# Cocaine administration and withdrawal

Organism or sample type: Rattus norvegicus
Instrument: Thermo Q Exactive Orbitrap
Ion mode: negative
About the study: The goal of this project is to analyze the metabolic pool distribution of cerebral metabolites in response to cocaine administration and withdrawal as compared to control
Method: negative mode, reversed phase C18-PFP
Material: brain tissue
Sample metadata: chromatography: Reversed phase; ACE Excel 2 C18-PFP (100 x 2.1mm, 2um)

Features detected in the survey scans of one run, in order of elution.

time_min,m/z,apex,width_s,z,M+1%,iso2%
5.36,349.1,6.8e4,2,-,-,-
5.36,446.5,5.6e4,4,-,-,-
5.37,607.0,3.2e6,2,1,36,-
5.37,522.0,2.7e5,2,-,-,-
5.37,859.1,2.5e5,2,-,-,-
5.37,635.0,1.8e5,3,-,-,-
5.37,580.5,1.3e5,3,-,-,-
5.37,655.5,1.1e5,2,-,-,-
5.37,517.3,6.4e4,5,-,-,-
5.37,760.4,6.1e4,3,-,-,-
5.37,645.4,4.7e4,2,-,-,-
5.37,279.2,9.1e7,2,1,20,2
5.37,303.3,5.4e7,2,1,19,2
5.37,558.9,1.4e7,2,1,34,-
5.37,582.8,7.3e6,2,1,40,6
5.37,606.7,6.4e6,2,1,18,-
5.37,339.3,9.9e5,2,1,32,15
5.37,581.7,8.5e5,2,-,-,-
5.37,481.3,6.4e5,2,-,-,-
5.37,662.4,5.6e5,2,1,16,-
5.37,629.7,5.4e5,2,-,-,-
5.37,632.1,4.5e5,2,-,-,-
5.37,483.4,1.1e5,3,-,-,-
5.37,761.6,8.5e4,3,-,-,-
5.37,391.5,6.3e4,3,-,-,-
5.37,377.3,5.6e4,3,-,-,-
5.37,687.6,4.7e4,3,-,-,-
5.38,558.0,1.9e6,2,-,-,-
5.38,638.4,4.4e5,2,-,-,-
5.38,562.2,1.1e5,3,-,-,-
5.38,640.3,8.0e4,2,-,-,-
5.38,648.8,7.3e4,3,-,-,-
5.39,291.2,3.5e5,2,-,-,-
5.39,632.7,2.1e5,3,-,-,-
5.39,570.9,2.1e5,2,-,-,-
5.39,621.4,2.1e5,2,-,-,-
5.39,496.2,7.3e4,2,-,-,-
5.39,267.3,1.2e7,2,1,18,3
5.39,546.9,1.9e6,2,-,-,-
5.39,609.0,1.1e6,1,-,-,-
5.39,595.9,2.7e5,2,-,-,-
5.39,858.8,1.6e5,3,-,-,-
5.40,329.3,3.8e7,1,1,24,5
5.40,659.8,1.3e6,1,1,36,13
5.40,596.6,1.0e6,1,-,-,-
5.40,609.9,8.0e5,3,-,-,-
5.40,845.4,1.8e5,3,-,-,-
5.40,571.5,1.5e5,1,-,-,-
5.40,674.8,7.8e4,4,-,-,-
5.40,445.5,7.2e4,5,-,-,-
5.40,658.9,8.0e5,2,-,-,-
5.40,584.3,3.9e5,2,-,-,-
5.40,286.5,2.3e5,2,-,-,-
5.40,221.3,1.2e5,3,-,-,-
5.40,648.2,5.2e4,2,-,-,-
5.40,847.5,5.2e4,4,-,-,-
5.41,584.8,9.5e5,2,1,26,-
5.41,534.9,6.6e5,3,1,38,-
5.41,285.4,7.2e4,2,-,-,-
5.41,542.0,5.0e4,2,-,-,-
5.42,305.3,1.8e7,2,1,24,2
5.42,522.2,2.8e6,2,1,19,8
5.42,610.8,1.6e6,3,1,22,-
5.42,637.1,4.4e5,1,-,-,-
5.42,301.1,3.5e5,2,-,-,-
5.42,533.5,1.3e5,2,-,-,-
5.42,716.7,8.3e4,2,-,-,-
5.42,311.2,6.5e4,4,-,-,-
5.42,388.6,4.9e4,2,-,-,-
5.43,255.3,1.2e8,2,1,17,2
5.43,510.9,3.9e7,2,1,24,6
5.43,560.8,5.0e6,2,-,-,-
5.43,509.5,2.4e6,2,-,-,-
5.43,597.4,1.3e6,1,1,42,8
5.43,611.1,9.3e5,4,1,38,-
5.43,615.5,7.0e4,4,-,-,-
5.43,859.6,5.6e4,6,-,-,-
5.43,510.1,4.7e6,2,-,-,-
5.43,353.2,1.4e5,3,-,-,-
5.43,367.3,1.0e5,3,-,-,-
5.44,538.0,1.3e6,1,-,-,-
5.44,293.3,5.0e5,2,-,-,-
5.44,535.5,3.2e5,3,-,-,-
5.44,826.5,5.8e4,3,-,-,-
5.45,473.4,1.8e6,2,1,44,11
5.45,267.3,6.7e5,2,-,-,-
5.45,548.9,2.1e5,1,-,-,-
5.45,393.8,1.7e5,1,-,-,-
5.45,579.5,4.7e4,4,-,-,-
5.45,586.8,7.5e5,2,-,-,-
5.45,585.7,4.9e5,2,-,-,-
5.45,750.5,2.9e5,3,-,-,-
5.45,751.6,2.5e5,4,-,-,-
5.45,627.0,1.2e5,2,-,-,-
5.45,899.0,1.1e5,2,-,-,-
5.45,878.1,8.4e4,6,-,-,-
5.45,343.3,5.8e4,2,-,-,-
5.45,317.3,4.5e4,3,-,-,-
5.46,281.3,1.4e8,2,1,20,2
5.46,562.9,6.0e7,2,1,28,6
5.46,498.4,1.4e6,2,1,36,-
5.46,613.0,6.4e5,3,1,41,-
5.46,327.0,5.4e5,2,1,19,-
5.46,841.1,7.2e4,4,-,-,-
5.46,521.4,6.6e4,2,-,-,-
5.47,549.9,1.7e5,4,-,-,-
5.47,627.6,9.2e4,3,-,-,-
5.47,901.2,8.3e4,3,-,-,-
5.47,355.3,6.3e4,3,-,-,-
5.47,347.5,5.4e4,2,-,-,-
5.47,354.3,4.9e4,2,-,-,-
5.47,640.3,8.3e5,3,1,37,-
5.48,551.0,1.8e6,2,1,37,-
5.48,612.6,7.4e5,2,-,-,-
5.48,538.4,1.7e5,2,-,-,-
5.48,602.8,1.5e5,2,-,-,-
5.48,835.6,9.2e4,5,-,-,-
5.48,335.3,6.4e4,2,-,-,-
5.48,331.3,8.8e6,2,1,25,4
5.48,270.3,2.6e6,3,-,-,-
5.48,249.2,6.9e4,4,-,-,-
5.48,664.1,6.4e4,2,1,29,-
5.49,248.3,2.0e5,2,-,-,-
5.49,302.5,1.5e5,2,-,-,-
5.49,867.8,1.2e5,3,-,-,-
5.49,760.7,7.4e4,2,-,-,-
5.50,844.2,5.4e5,5,1,41,15
5.50,833.5,3.7e5,7,1,40,-
5.50,279.3,1.4e5,5,-,-,-
5.50,881.8,1.0e5,3,-,-,-
5.50,826.2,8.4e4,5,-,-,-
5.50,840.3,5.1e4,4,-,-,-
5.51,205.2,9.4e5,2,1,15,2
5.51,450.3,7.5e5,2,1,22,-
5.51,319.3,3.3e5,2,1,31,-
5.51,269.3,1.4e7,3,-,-,-
5.51,538.9,3.7e5,3,-,-,-
5.51,271.3,3.0e5,3,-,-,-
5.51,577.0,9.8e4,2,-,-,-
5.51,576.3,9.0e4,2,-,-,-
5.51,339.3,6.6e4,2,1,37,-
5.51,852.2,4.6e4,2,-,-,-
5.52,307.3,4.0e6,2,1,23,4
5.52,476.3,2.6e5,2,-,-,-
5.52,577.9,6.3e4,1,-,-,-
5.52,237.2,5.5e4,2,1,8,-
5.53,882.2,1.0e5,4,-,-,-
5.53,827.3,4.7e4,6,-,-,-
5.53,357.3,4.3e5,2,1,29,7
5.53,927.5,5.5e4,4,1,69,-
5.54,868.2,1.9e5,7,1,47,-
5.54,346.4,9.3e4,42,-,-,-
5.54,843.5,8.0e4,4,-,-,-
5.54,831.7,5.6e4,6,-,-,-
5.54,295.3,2.9e6,2,1,21,3
5.54,858.0,3.4e5,5,1,43,15
5.54,714.5,1.2e5,6,-,-,-
5.54,615.9,4.9e4,2,1,41,-
5.54,660.8,4.6e4,6,-,-,-
5.55,500.3,7.6e5,1,1,28,-
5.55,883.1,7.8e4,4,1,39,-
5.57,318.5,4.8e7,2,1,20,2
5.57,637.5,4.8e6,2,1,30,6
5.57,636.5,2.3e6,2,-,-,-
5.57,476.3,1.7e6,2,1,23,4
5.57,364.3,2.4e5,2,-,-,-
5.57,634.7,2.0e5,2,-,-,-
5.57,315.5,1.7e5,2,-,-,-
5.57,614.2,1.3e5,2,-,-,-
5.57,954.1,9.8e4,2,-,-,-
5.57,664.2,7.7e4,1,-,-,-
5.57,559.6,7.2e4,3,-,-,-
5.57,363.2,6.3e4,2,-,-,-
5.58,317.7,1.4e7,2,-,-,-
5.58,316.7,1.9e6,2,-,-,-
5.58,635.5,4.1e5,2,-,-,-
5.58,883.7,8.5e4,6,-,-,-
5.58,651.6,6.2e4,2,-,-,-
5.58,602.2,2.0e6,2,-,-,-
5.58,601.3,6.0e5,2,-,-,-
5.58,604.4,1.4e5,2,1,20,22
5.58,649.8,6.4e4,2,-,-,-
5.59,615.9,2.8e5,2,-,-,-
5.59,333.3,2.4e5,4,1,17,-
5.59,615.2,1.3e5,4,-,-,-
5.60,283.3,7.2e7,2,1,18,2
5.60,566.9,1.0e7,2,1,30,6
5.60,565.0,1.3e5,2,-,-,-
5.60,824.4,9.8e4,1,1,78,-
5.60,843.7,7.0e4,3,-,-,-
5.60,938.7,6.7e4,3,-,-,-
5.60,628.8,5.6e4,2,-,-,-
5.60,902.9,5.0e4,3,-,-,-
5.60,873.2,5.0e4,3,-,-,-
5.60,877.4,4.7e4,3,-,-,-
5.60,672.5,4.6e4,2,1,37,-
5.60,329.0,1.7e5,2,-,-,-
5.60,367.2,7.1e4,2,-,-,-
5.60,885.5,4.8e4,3,-,-,-
5.61,381.1,7.6e4,4,-,-,-
5.61,729.2,4.6e4,5,1,67,-
5.62,857.9,2.2e5,2,-,-,-
5.62,578.1,1.4e5,2,1,25,-
5.62,592.0,1.0e5,2,1,44,-
5.62,840.0,5.1e4,3,-,-,-
5.62,648.7,6.1e4,20,-,-,-
5.62,826.1,5.3e4,4,-,-,-
5.64,883.1,9.5e4,4,-,-,-
5.64,309.3,4.0e6,2,1,22,3
5.64,359.3,1.1e5,2,1,26,6
5.64,884.5,5.5e4,5,-,-,-
5.65,478.3,6.0e5,2,1,23,5
5.65,363.2,2.9e5,2,1,27,6
5.65,275.3,1.7e5,2,1,25,-
5.65,869.2,8.2e4,6,-,-,-
5.65,219.2,5.8e4,3,1,18,-
5.65,289.3,4.8e4,2,1,25,-
5.66,345.3,2.8e5,44,-,-,-
5.66,295.3,1.1e5,2,-,-,-
5.66,257.2,8.5e4,2,1,25,-
5.67,568.0,2.5e5,2,1,25,8
5.67,452.4,1.9e5,5,1,25,5
5.67,554.1,1.8e5,2,1,35,7
5.67,835.6,6.6e4,7,1,50,-
5.68,297.3,4.7e5,3,1,23,-
5.68,452.3,2.0e5,3,1,23,4
5.68,796.2,1.4e5,7,1,29,-
5.68,927.8,5.4e4,7,1,44,-
5.69,882.1,1.2e5,8,1,62,-
5.69,593.9,7.5e4,2,1,41,-
5.69,580.1,5.7e4,3,-,-,-
5.71,335.4,4.6e4,2,-,-,-
5.72,957.1,3.1e5,2,1,42,14
5.73,478.4,3.0e6,2,1,25,5
5.73,297.3,5.3e5,2,1,22,9
5.73,979.5,6.9e4,3,1,32,-
5.73,956.4,6.2e4,3,-,-,-
5.73,618.0,2.8e5,2,1,27,7
5.73,695.4,1.8e5,2,1,49,12
5.73,604.1,1.5e5,2,1,33,12
5.73,561.8,7.8e4,3,1,26,-
5.76,594.0,4.9e5,2,1,30,9
5.76,580.1,3.8e5,2,1,30,10
5.76,418.8,1.3e5,2,1,24,-
5.76,374.6,4.8e4,4,-,-,-
5.76,459.5,4.6e4,4,1,34,-
5.77,389.2,1.5e6,2,1,25,5
5.77,283.2,8.2e5,2,1,23,-
5.77,301.2,6.1e5,2,1,21,-
5.77,315.3,2.1e5,2,1,21,-
5.77,375.1,1.9e5,2,1,15,4
5.77,406.9,1.8e5,2,1,20,-
5.77,418.2,1.2e5,2,-,-,-
5.77,859.4,2.1e5,9,1,48,23
5.77,857.5,1.1e5,10,-,-,-
5.77,403.4,4.6e4,4,1,35,-
5.79,881.4,5.2e4,6,-,-,-
5.81,277.2,1.3e6,3,1,20,-
5.81,365.1,4.4e5,2,1,21,-
5.81,259.3,3.9e5,2,1,17,3
5.81,394.7,3.9e5,2,1,19,4
5.81,350.9,3.4e5,2,1,19,4
5.81,291.2,1.1e5,2,1,23,10
5.81,382.9,8.2e4,2,1,14,-
5.81,645.6,5.8e4,7,-,-,-
5.81,871.2,4.9e4,15,-,-,-
5.83,856.2,7.2e4,13,-,-,-
5.87,311.4,3.2e6,2,1,22,3
5.87,631.5,1.4e5,6,1,38,12
5.87,786.4,8.0e4,7,-,-,-
5.87,400.8,4.5e4,2,1,22,-
5.89,253.2,7.9e5,3,1,18,-
5.89,370.9,2.0e5,2,1,13,-
5.89,326.9,2.0e5,3,1,22,-
5.89,582.1,9.1e4,2,1,33,-
5.89,596.0,8.2e4,2,1,34,-
5.89,886.0,4.7e4,6,-,-,-
5.92,337.4,1.4e5,2,1,26,8
5.92,556.1,1.4e5,2,1,27,-
5.92,415.2,2.7e5,2,1,33,-
5.92,816.1,1.5e5,17,-,-,-
5.92,433.3,6.3e4,2,1,27,-
5.93,570.1,1.1e5,2,1,33,9
5.93,815.6,6.6e4,6,-,-,-
5.93,309.3,4.5e4,2,1,26,-
5.94,480.3,4.2e5,2,1,34,6
5.94,352.8,7.9e4,2,-,-,-
5.96,303.3,1.7e6,2,1,22,4
5.96,391.2,1.6e6,2,1,26,5
5.96,285.3,1.4e6,2,1,22,3
5.96,377.0,6.6e5,2,1,28,5
5.96,420.3,3.5e5,3,-,-,-
5.96,420.7,3.1e5,2,1,34,-
5.96,409.0,2.5e5,3,1,24,-
5.96,317.2,2.2e5,2,1,25,5
5.96,299.3,9.8e4,2,1,22,-
5.96,660.7,7.9e4,9,-,-,-
5.96,965.7,5.9e4,5,-,-,-
5.96,658.9,5.4e4,5,-,-,-
5.97,659.6,1.1e5,10,-,-,-
5.97,419.5,8.1e4,2,-,-,-
5.97,965.2,8.0e4,4,1,55,-
5.97,376.0,6.3e4,2,-,-,-
5.98,802.2,1.6e5,20,1,53,-
5.98,817.1,7.2e4,16,-,-,-
5.98,849.6,5.3e4,8,1,71,-
5.99,435.3,5.3e4,3,1,31,-
5.99,665.5,4.6e4,3,-,-,-
6.00,596.0,6.6e5,2,1,27,4
6.00,582.1,4.7e5,3,1,29,9
6.00,595.4,8.3e4,3,-,-,-
6.01,279.3,2.7e6,2,1,20,-
6.01,352.9,7.2e5,3,1,19,-
6.01,352.2,9.7e4,4,-,-,-
6.02,396.9,4.5e5,3,1,27,10
6.02,396.2,1.5e5,4,-,-,-
6.02,726.5,7.0e4,12,-,-,-
6.02,876.6,6.1e4,7,-,-,-
6.04,804.3,5.6e4,9,-,-,-
6.05,325.4,9.8e4,2,1,17,-
6.06,417.3,5.0e5,3,1,25,4
6.06,329.3,1.5e5,3,-,-,-
6.06,446.6,1.2e5,4,1,39,11
6.06,403.0,9.7e4,3,1,28,-
6.06,740.5,6.7e4,10,-,-,-
6.06,311.3,5.9e4,3,1,23,-
6.06,343.2,5.2e4,3,-,-,-
6.07,445.4,1.5e5,36,-,-,-
6.08,267.3,4.9e4,3,1,24,-
6.10,800.1,5.5e4,11,-,-,-
6.12,716.5,1.3e5,11,1,63,-
6.12,790.5,5.2e4,4,-,-,-
6.12,884.1,4.9e4,8,-,-,-
6.13,536.6,3.7e5,11,1,41,11
6.13,409.4,1.5e5,4,1,34,8
6.15,925.0,4.9e4,4,-,-,-
6.16,305.3,1.2e5,3,1,28,4
6.16,842.1,5.4e4,5,-,-,-
6.16,378.8,5.1e4,2,1,18,-
6.16,615.5,9.1e4,3,1,41,15
6.17,805.1,2.1e5,13,1,51,-
6.17,688.6,6.4e4,10,-,-,-
6.18,874.7,6.1e4,13,1,60,-
6.18,873.6,5.2e4,34,-,-,-
6.18,791.2,4.1e5,11,1,56,-
6.19,870.2,8.4e4,19,-,-,-
6.20,687.6,1.4e5,10,-,-,-
6.20,698.5,7.8e4,7,1,43,17
6.20,804.5,7.8e4,7,-,-,-
6.21,832.5,7.8e4,9,-,-,-
6.21,829.3,6.1e4,7,-,-,-
6.21,399.0,7.2e4,3,1,17,-
6.21,852.2,5.5e4,8,1,60,-
6.22,281.3,2.8e5,3,1,22,-
6.22,354.9,6.0e4,3,1,27,-
6.22,793.3,5.8e4,14,-,-,-
6.22,398.7,5.3e4,3,-,-,-
6.24,828.3,1.2e5,6,-,-,-
6.24,813.1,6.9e4,6,1,48,-
6.24,842.0,6.3e4,3,1,52,-
